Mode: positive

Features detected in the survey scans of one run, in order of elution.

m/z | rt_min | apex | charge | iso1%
100.506 | 3.46 | 1.1e1 | - | -
111.980 | 3.47 | 1.4e1 | - | -
727.165 | 3.47 | 7.1e0 | - | -
612.153 | 3.50 | 1.3e1 | - | -
112.960 | 3.52 | 1.2e1 | - | -
128.951 | 3.53 | 5.6e1 | - | -
347.131 | 3.55 | 5.6e1 | - | -
334.035 | 3.55 | 4.1e1 | - | -
743.196 | 3.55 | 2.6e1 | - | -
145.924 | 3.55 | 1.9e1 | - | -
594.808 | 3.55 | 1.6e1 | - | -
139.964 | 3.55 | 9.1e0 | - | -
363.107 | 3.55 | 7.4e0 | - | -
111.983 | 3.59 | 1.5e1 | - | -
110.015 | 3.59 | 1.0e1 | - | -
171.990 | 3.59 | 9.1e0 | - | -
318.026 | 3.59 | 1.3e1 | - | -
645.064 | 3.59 | 7.1e0 | - | -
563.130 | 3.60 | 6.0e1 | - | -
1161.277 | 3.60 | 4.5e1 | - | -
1215.215 | 3.60 | 3.5e1 | - | -
608.596 | 3.60 | 2.8e1 | - | -
436.170 | 3.61 | 5.0e1 | 1 | 16
579.125 | 3.61 | 4.1e1 | - | -
634.059 | 3.61 | 3.6e1 | - | -
611.106 | 3.61 | 2.1e1 | - | -
427.161 | 3.62 | 7.1e0 | - | -
158.003 | 3.63 | 1.9e1 | - | -
114.973 | 3.63 | 1.3e1 | - | -
691.041 | 3.63 | 1.0e1 | - | -
130.158 | 3.64 | 1.6e1 | - | -
565.115 | 3.64 | 8.1e0 | - | -
436.176 | 3.64 | 3.8e1 | - | -
178.052 | 3.64 | 1.1e1 | - | -
113.963 | 3.66 | 5.2e1 | - | -
141.959 | 3.66 | 3.6e1 | - | -
727.195 | 3.66 | 3.0e1 | - | -
449.110 | 3.67 | 3.8e1 | - | -
479.084 | 3.68 | 8.3e0 | - | -
114.970 | 3.69 | 1.2e1 | - | -
147.036 | 3.70 | 1.3e1 | - | -
112.011 | 3.70 | 1.1e1 | - | -
130.965 | 3.70 | 4.9e1 | - | -
401.154 | 3.71 | 5.3e1 | - | -
743.198 | 3.71 | 3.5e1 | - | -
186.954 | 3.73 | 3.4e1 | - | -
130.004 | 3.74 | 9.6e0 | - | -
115.958 | 3.75 | 8.8e0 | - | -
156.961 | 3.76 | 1.1e1 | - | -
141.958 | 3.77 | 2.7e1 | - | -
111.981 | 3.78 | 1.0e1 | - | -
609.591 | 3.79 | 1.9e1 | - | -
1218.231 | 3.79 | 1.5e1 | - | -
924.125 | 3.79 | 1.2e1 | - | -
681.063 | 3.80 | 5.1e1 | 1 | 44
607.593 | 3.80 | 5.1e1 | - | -
614.127 | 3.80 | 3.8e1 | - | -
318.039 | 3.80 | 2.2e1 | - | -
581.712 | 3.80 | 1.8e1 | - | -
461.089 | 3.80 | 1.7e1 | - | -
338.542 | 3.81 | 2.5e1 | - | -
1795.310 | 3.81 | 2.5e1 | - | -
636.079 | 3.81 | 1.7e1 | - | -
565.139 | 3.81 | 8.1e0 | - | -
143.962 | 3.81 | 1.3e1 | - | -
177.050 | 3.82 | 2.2e1 | - | -
727.198 | 3.84 | 3.6e1 | - | -
207.065 | 3.84 | 1.8e1 | - | -
112.014 | 3.85 | 1.1e1 | - | -
111.985 | 3.85 | 1.0e1 | - | -
597.132 | 3.86 | 3.0e1 | - | -
634.559 | 3.86 | 2.0e1 | - | -
169.975 | 3.86 | 8.6e0 | - | -
406.164 | 3.86 | 5.0e1 | - | -
600.103 | 3.86 | 2.9e1 | - | -
338.549 | 3.86 | 2.9e1 | - | -
1199.209 | 3.86 | 2.5e1 | - | -
608.589 | 3.86 | 2.5e1 | - | -
407.161 | 3.86 | 1.6e1 | - | -
1145.286 | 3.87 | 4.1e1 | - | -
377.147 | 3.88 | 1.3e1 | - | -
233.084 | 3.90 | 6.5e1 | - | -
724.076 | 3.90 | 2.9e1 | - | -
303.999 | 3.90 | 2.5e1 | - | -
463.163 | 3.90 | 1.1e1 | - | -
524.161 | 3.92 | 2.6e1 | - | -
1221.280 | 3.92 | 4.9e1 | - | -
1276.239 | 3.92 | 4.2e1 | 1 | 81
333.039 | 3.92 | 2.1e1 | - | -
664.563 | 3.92 | 1.3e1 | - | -
627.147 | 3.93 | 3.6e1 | - | -
545.031 | 3.93 | 2.8e1 | - | -
754.043 | 3.94 | 1.1e1 | - | -
115.966 | 3.94 | 8.1e0 | - | -
787.199 | 3.96 | 1.9e1 | - | -
728.207 | 3.97 | 3.8e1 | - | -
111.017 | 3.97 | 2.8e1 | - | -
325.129 | 3.97 | 1.7e1 | - | -
177.052 | 3.97 | 1.0e1 | - | -
156.960 | 3.97 | 8.1e0 | - | -
